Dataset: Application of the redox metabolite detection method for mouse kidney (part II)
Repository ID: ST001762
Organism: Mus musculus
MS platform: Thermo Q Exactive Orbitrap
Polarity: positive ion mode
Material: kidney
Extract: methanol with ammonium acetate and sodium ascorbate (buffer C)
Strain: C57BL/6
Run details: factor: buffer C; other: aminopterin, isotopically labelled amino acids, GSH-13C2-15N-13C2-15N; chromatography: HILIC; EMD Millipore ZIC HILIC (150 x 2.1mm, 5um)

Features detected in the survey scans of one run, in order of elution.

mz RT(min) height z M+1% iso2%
689.559 2.08 5.6e5 - - -
476.373 2.08 3.3e5 - - -
228.159 2.08 2.5e5 - - -
209.154 2.08 2.1e5 - - -
294.127 2.10 7.2e5 - - -
542.324 2.10 6.5e5 - - -
322.158 2.10 6.5e5 - - -
251.121 2.10 6.4e5 - - -
594.377 2.10 5.5e5 - - -
273.253 2.10 3.8e5 - - -
414.358 2.10 3.3e5 - - -
329.153 2.12 6.6e5 - - -
399.358 2.12 6.4e5 - - -
317.189 2.12 5.6e5 - - -
721.592 2.12 5.3e5 - - -
581.364 2.12 5.3e5 - - -
464.313 2.12 5.1e5 - - -
484.366 2.12 4.1e5 - - -
261.126 2.15 7.0e5 - - -
613.351 2.15 6.3e5 - - -
438.298 2.15 5.7e5 - - -
506.360 2.15 5.2e5 - - -
786.657 2.15 4.8e5 - - -
152.026 2.15 3.8e5 - - -
583.255 2.15 3.7e5 - - -
540.366 2.15 3.1e5 - - -
91.769 2.15 3.0e5 - - -
473.345 2.15 2.5e5 - - -
442.353 2.17 6.7e5 - - -
444.368 2.17 5.9e5 - - -
116.062 2.17 5.5e5 - - -
510.392 2.17 5.1e5 - - -
239.998 2.17 5.1e5 - - -
455.296 2.20 7.4e5 - - -
706.584 2.20 6.5e5 - - -
240.195 2.20 5.1e5 - - -
732.608 2.20 3.8e5 - - -
184.070 2.20 3.5e5 - - -
163.031 2.22 6.6e5 - - -
785.651 2.22 6.6e5 - - -
151.031 2.22 5.5e5 - - -
244.190 2.22 5.5e5 - - -
127.112 2.22 4.8e5 - - -
165.010 2.22 4.8e5 - - -
382.295 2.22 4.0e5 - - -
748.613 2.22 3.7e5 - - -
468.309 2.25 6.3e5 - - -
189.046 2.25 5.5e5 - - -
128.062 2.25 4.6e5 - - -
166.042 2.25 3.5e5 - - -
78.285 2.25 3.4e5 - - -
238.058 2.27 4.5e5 - - -
226.180 2.27 4.1e5 - - -
432.280 2.27 3.3e5 - - -
249.115 2.30 4.1e5 - - -
268.073 2.30 3.5e5 - - -
237.196 2.32 5.5e5 - - -
254.058 2.32 5.3e5 - - -
206.073 2.32 5.1e5 - - -
225.081 2.32 5.1e5 - - -
298.274 2.32 4.7e5 - - -
787.664 2.32 4.6e5 - - -
414.321 2.32 4.6e5 - - -
190.090 2.32 4.3e5 - - -
226.069 2.32 4.1e5 - - -
203.139 2.32 4.0e5 - - -
227.078 2.32 2.8e5 - - -
84.509 2.34 4.4e5 - - -
342.264 2.34 3.2e5 - - -
786.657 2.34 3.1e5 - - -
211.169 2.34 2.8e5 - - -
771.607 2.34 2.6e5 - - -
245.185 2.37 6.9e5 - - -
731.606 2.37 5.1e5 - - -
89.060 2.37 3.6e5 - - -
388.305 2.37 3.5e5 - - -
313.143 2.37 2.0e5 - - -
92.733 2.37 1.9e5 - - -
89.842 2.37 1.8e5 - - -
344.227 2.39 5.2e5 - - -
223.169 2.39 5.1e5 - - -
270.089 2.39 5.1e5 - - -
386.290 2.39 3.8e5 - - -
362.253 2.39 3.2e5 - - -
239.085 2.39 2.8e5 - - -
158.096 2.39 2.7e5 - - -
73.065 2.39 2.6e5 - - -
738.507 2.39 2.6e5 - - -
448.363 2.39 2.3e5 - - -
90.177 2.39 1.3e5 - - -
300.201 2.42 5.8e5 - - -
384.274 2.42 5.0e5 - - -
218.084 2.42 4.4e5 - - -
318.227 2.42 3.3e5 - - -
194.085 2.42 2.7e5 - - -
301.293 2.42 2.6e5 - - -
192.138 2.42 2.3e5 - - -
236.222 2.42 2.2e5 - - -
117.091 2.42 2.1e5 - - -
395.399 2.42 1.9e5 - - -
799.668 2.42 1.6e5 - - -
239.164 2.42 1.6e5 - - -
314.232 2.44 7.0e5 - - -
233.095 2.44 6.9e5 - - -
400.152 2.44 6.1e5 - - -
172.133 2.44 5.3e5 - - -
221.153 2.44 4.4e5 - - -
288.099 2.44 3.2e5 - - -
275.106 2.44 3.2e5 - - -
347.106 2.44 3.0e5 - - -
214.180 2.44 2.7e5 - - -
402.149 2.44 2.7e5 - - -
283.175 2.44 2.5e5 - - -
163.075 2.44 1.9e5 - - -
809.648 2.44 1.5e5 - - -
721.558 2.44 1.4e5 - - -
216.123 2.47 7.4e5 - - -
181.079 2.47 6.6e5 - - -
172.097 2.47 6.2e5 - - -
265.110 2.47 4.8e5 - - -
205.041 2.47 4.7e5 - - -
360.274 2.47 4.5e5 - - -
396.132 2.47 3.6e5 - - -
252.123 2.47 3.2e5 - - -
143.107 2.47 3.0e5 - - -
242.084 2.47 2.2e5 - - -
790.621 2.47 2.0e5 - - -
237.096 2.47 1.9e5 - - -
742.573 2.47 1.9e5 - - -
717.590 2.47 1.7e5 - - -
285.063 2.49 5.1e5 - - -
815.695 2.49 3.3e5 - - -
538.519 2.49 2.5e5 - - -
171.138 2.49 2.0e5 - - -
332.243 2.52 2.7e5 - - -
447.347 2.52 1.7e5 - - -
279.137 2.52 1.7e5 - - -
627.534 2.52 1.2e5 - - -
238.107 2.54 3.6e5 - - -
128.107 2.54 3.4e5 - - -
184.181 2.54 1.7e5 - - -
357.278 2.54 1.4e5 - - -
151.112 2.54 1.3e5 - - -
211.070 2.56 2.4e5 - - -
219.095 2.56 2.2e5 - - -
325.131 2.56 2.1e5 - - -
207.039 2.56 2.0e5 - - -
241.075 2.56 1.8e5 - - -
610.184 2.56 1.3e5 - - -
224.041 2.56 1.3e5 - - -
814.687 2.59 7.6e5 - - -
212.149 2.59 5.7e5 - - -
209.073 2.59 4.9e5 - - -
244.091 2.59 2.4e5 - - -
247.074 2.59 1.9e5 - - -
242.094 2.61 7.2e5 - - -
504.210 2.61 3.6e5 - - -
177.046 2.61 3.6e5 - - -
197.054 2.61 3.0e5 - - -
473.272 2.61 1.9e5 - - -
428.214 2.61 1.8e5 - - -
214.091 2.61 1.6e5 - - -
90.066 2.61 1.6e5 - - -
330.008 2.61 1.5e5 - - -
297.058 2.61 1.0e5 - - -
725.557 2.64 5.0e5 - - -
163.086 2.64 4.0e5 - - -
254.075 2.64 3.4e5 - - -
829.554 2.64 2.8e5 - - -
272.104 2.64 2.7e5 - - -
178.123 2.64 2.2e5 - - -
253.081 2.64 2.1e5 - - -
139.112 2.64 1.9e5 - - -
798.539 2.64 1.3e5 - - -
221.197 2.66 4.8e5 - - -
125.071 2.66 3.2e5 - - -
186.058 2.66 2.0e5 - - -
369.352 2.66 1.7e5 - - -
155.107 2.66 1.5e5 - - -
221.128 2.69 5.0e5 - - -
211.180 2.69 3.0e5 - - -
181.026 2.69 1.5e5 - - -
139.123 2.69 1.2e5 - - -
221.036 2.71 1.6e5 - - -
198.052 2.71 1.2e5 - - -
723.541 2.71 1.2e5 - - -
171.102 2.74 5.3e5 - - -
251.094 2.74 3.0e5 - - -
213.098 2.74 2.3e5 - - -
788.671 2.74 2.1e5 - - -
190.053 2.74 2.0e5 - - -
185.117 2.74 1.8e5 - - -
844.524 2.74 1.6e5 - - -
235.169 2.74 1.6e5 - - -
719.573 2.74 1.4e5 - - -
202.107 2.74 9.6e4 - - -
219.080 2.76 7.4e5 - - -
160.097 2.76 1.8e5 - - -
822.753 2.76 8.9e4 - - -
229.154 2.79 1.9e5 - - -
193.042 2.79 1.7e5 - - -
258.070 2.79 1.6e5 - - -
249.115 2.79 1.2e5 - - -
208.191 2.79 1.1e5 - - -
256.073 2.81 4.7e5 - - -
295.168 2.81 4.5e5 - - -
402.131 2.81 3.2e5 - - -
240.106 2.81 3.2e5 - - -
517.430 2.81 2.6e5 - - -
257.077 2.81 2.4e5 - - -
174.128 2.81 2.4e5 - - -
248.168 2.81 1.9e5 - - -
536.504 2.81 1.8e5 - - -
404.128 2.81 1.7e5 - - -
433.127 2.81 1.7e5 - - -
403.233 2.81 1.6e5 - - -
209.154 2.81 1.4e5 - - -
848.770 2.81 1.4e5 - - -
304.175 2.81 1.3e5 - - -
102.091 2.81 8.4e4 - - -
269.095 2.84 3.5e5 - - -
412.321 2.84 3.3e5 - - -
250.111 2.84 2.8e5 - - -
236.128 2.84 2.3e5 - - -
217.154 2.84 1.9e5 - - -
874.784 2.84 1.7e5 1 55 -
281.105 2.84 1.4e5 - - -
158.081 2.84 1.3e5 - - -
180.110 2.84 1.1e5 - - -
196.133 2.84 8.6e4 - - -
196.154 2.86 5.3e5 - - -
333.334 2.86 2.8e5 - - -
149.013 2.86 2.0e5 - - -
174.022 2.86 1.0e5 - - -
220.088 2.86 1.0e5 - - -
773.529 2.86 9.6e4 - - -
110.024 2.89 6.5e5 - - -
204.069 2.89 2.6e5 - - -
89.060 2.89 2.6e5 - - -
164.038 2.89 1.7e5 - - -
100.076 2.89 1.5e5 - - -
156.138 2.89 9.2e4 - - -
223.092 2.91 7.8e5 - - -
208.064 2.91 1.9e5 - - -
413.324 2.91 1.3e5 - - -
206.139 2.91 1.0e5 - - -
312.119 2.91 9.5e4 - - -
432.123 2.93 6.2e5 - - -
298.096 2.93 3.8e5 - - -
205.086 2.93 1.9e5 - - -
185.092 2.93 1.5e5 - - -
275.106 2.93 1.3e5 - - -
239.164 2.93 8.6e4 - - -
227.066 2.96 2.5e5 - - -
283.092 2.96 1.7e5 - - -
313.112 2.96 1.6e5 - - -
361.366 2.96 1.5e5 - - -
116.071 2.96 1.2e5 - - -
720.554 2.96 9.4e4 - - -
245.222 2.96 6.6e4 - - -
176.055 2.98 2.4e5 - - -
355.097 2.98 2.1e5 - - -
269.134 2.98 2.1e5 - - -
228.048 3.01 5.7e5 - - -
238.075 3.01 2.3e5 - - -
244.021 3.01 1.5e5 - - -
242.103 3.01 1.1e5 - - -
216.123 3.01 7.5e4 - - -
180.065 3.03 5.4e5 - - -
311.115 3.03 4.6e5 - - -
167.107 3.03 2.2e5 - - -
192.069 3.03 1.9e5 - - -
289.055 3.03 1.4e5 - - -
105.033 3.03 1.1e5 - - -
259.201 3.03 9.4e4 - - -
263.069 3.06 5.6e5 - - -
330.227 3.06 2.3e5 - - -
380.241 3.06 6.5e4 - - -
127.112 3.08 7.4e5 - - -
233.059 3.08 3.1e5 - - -
338.181 3.08 3.0e5 - - -
903.820 3.08 2.1e5 - - -
328.011 3.08 1.5e5 - - -
632.171 3.08 1.4e5 - - -
267.134 3.08 1.1e5 - - -
436.160 3.08 1.1e5 - - -
185.117 3.08 1.0e5 - - -
245.149 3.08 9.2e4 - - -
306.064 3.11 6.8e5 - - -
253.191 3.11 3.5e5 - - -
136.022 3.11 2.3e5 - - -
489.398 3.11 1.1e5 - - -
351.122 3.13 3.6e5 - - -
343.136 3.13 2.3e5 - - -
572.489 3.13 1.9e5 - - -
237.123 3.13 1.8e5 - - -
116.053 3.13 1.2e5 - - -
149.117 3.13 1.2e5 - - -
139.123 3.13 9.4e4 - - -
275.160 3.13 9.3e4 - - -
169.134 3.13 7.7e4 - - -
304.211 3.16 2.9e5 - - -
238.087 3.16 1.4e5 - - -
271.111 3.16 1.2e5 - - -
260.149 3.16 1.1e5 - - -
166.098 3.16 9.3e4 - - -
188.128 3.16 8.9e4 - - -
155.081 3.18 3.7e5 - - -
876.801 3.18 2.9e5 - - -
464.374 3.18 2.5e5 - - -
123.064 3.18 2.5e5 - - -
123.045 3.18 2.2e5 - - -
233.186 3.18 1.9e5 - - -
113.060 3.18 1.3e5 - - -
455.179 3.18 1.2e5 - - -
879.820 3.18 1.1e5 - - -
229.199 3.18 7.7e4 - - -
203.139 3.21 5.4e5 - - -
544.458 3.21 5.0e5 - - -
79.042 3.21 3.4e5 - - -
421.335 3.21 2.6e5 - - -
238.020 3.21 2.5e5 - - -
304.300 3.21 2.5e5 - - -
118.086 3.21 2.2e5 - - -
127.050 3.21 2.2e5 - - -
80.049 3.21 2.0e5 - - -
235.119 3.21 1.5e5 - - -
186.149 3.21 1.5e5 - - -
252.159 3.21 1.4e5 - - -
492.405 3.21 1.2e5 - - -
732.609 3.21 1.2e5 - - -
369.351 3.21 1.2e5 - - -
141.091 3.21 1.1e5 - - -
244.154 3.23 3.7e5 - - -
136.039 3.23 3.3e5 - - -
200.055 3.23 1.8e5 - - -
170.118 3.23 1.6e5 - - -
229.064 3.23 1.5e5 - - -
416.373 3.23 1.5e5 - - -
153.091 3.23 1.4e5 - - -
573.492 3.23 1.2e5 - - -
851.789 3.23 1.2e5 - - -
408.273 3.23 1.1e5 - - -
113.107 3.23 1.1e5 - - -
236.122 3.23 1.1e5 - - -
117.102 3.23 1.0e5 - - -
409.145 3.23 8.5e4 - - -
117.138 3.23 7.2e4 - - -
130.086 3.25 6.6e5 - - -
154.050 3.25 3.1e5 - - -
307.222 3.25 2.3e5 - - -
930.848 3.25 1.7e5 - - -
107.070 3.25 1.2e5 - - -
169.122 3.25 1.1e5 - - -
89.060 3.25 1.0e5 - - -
281.149 3.25 9.6e4 - - -
262.165 3.28 3.9e5 - - -
123.063 3.28 3.8e5 - - -
428.189 3.28 2.1e5 - - -
284.081 3.28 1.0e5 - - -
488.359 3.28 8.7e4 - - -
516.426 3.30 6.2e5 - - -
170.092 3.30 3.7e5 - - -
167.093 3.30 1.9e5 - - -
545.461 3.30 1.8e5 - - -
120.066 3.30 1.8e5 - - -
188.038 3.30 1.6e5 - - -
220.137 3.30 1.5e5 - - -
178.053 3.30 1.2e5 - - -
318.227 3.30 1.0e5 - - -
261.054 3.30 9.7e4 - - -
524.234 3.30 9.3e4 - - -
228.030 3.30 9.3e4 - - -
256.081 3.30 8.7e4 - - -
146.081 3.33 5.6e5 - - -
302.196 3.33 4.1e5 - - -
451.265 3.33 3.3e5 - - -
136.062 3.33 3.3e5 - - -
161.092 3.33 3.2e5 - - -
188.092 3.33 2.3e5 - - -
252.109 3.33 1.1e5 - - -
241.064 3.33 1.0e5 - - -
171.186 3.33 9.5e4 - - -
875.789 3.33 8.9e4 - - -
322.295 3.33 8.8e4 - - -
849.773 3.33 7.7e4 - - -
281.134 3.33 6.3e4 - - -
222.043 3.35 5.9e5 - - -
192.087 3.35 2.7e5 - - -
313.103 3.35 2.4e5 - - -
160.043 3.35 1.8e5 - - -
378.159 3.35 1.5e5 - - -
268.202 3.35 1.4e5 - - -
86.060 3.35 7.9e4 - - -
248.113 3.35 6.8e4 - - -
251.090 3.38 1.7e5 - - -
314.196 3.38 1.6e5 - - -
203.183 3.38 6.4e4 - - -
233.092 3.40 7.8e5 1 12 -
278.150 3.40 5.7e5 - - -
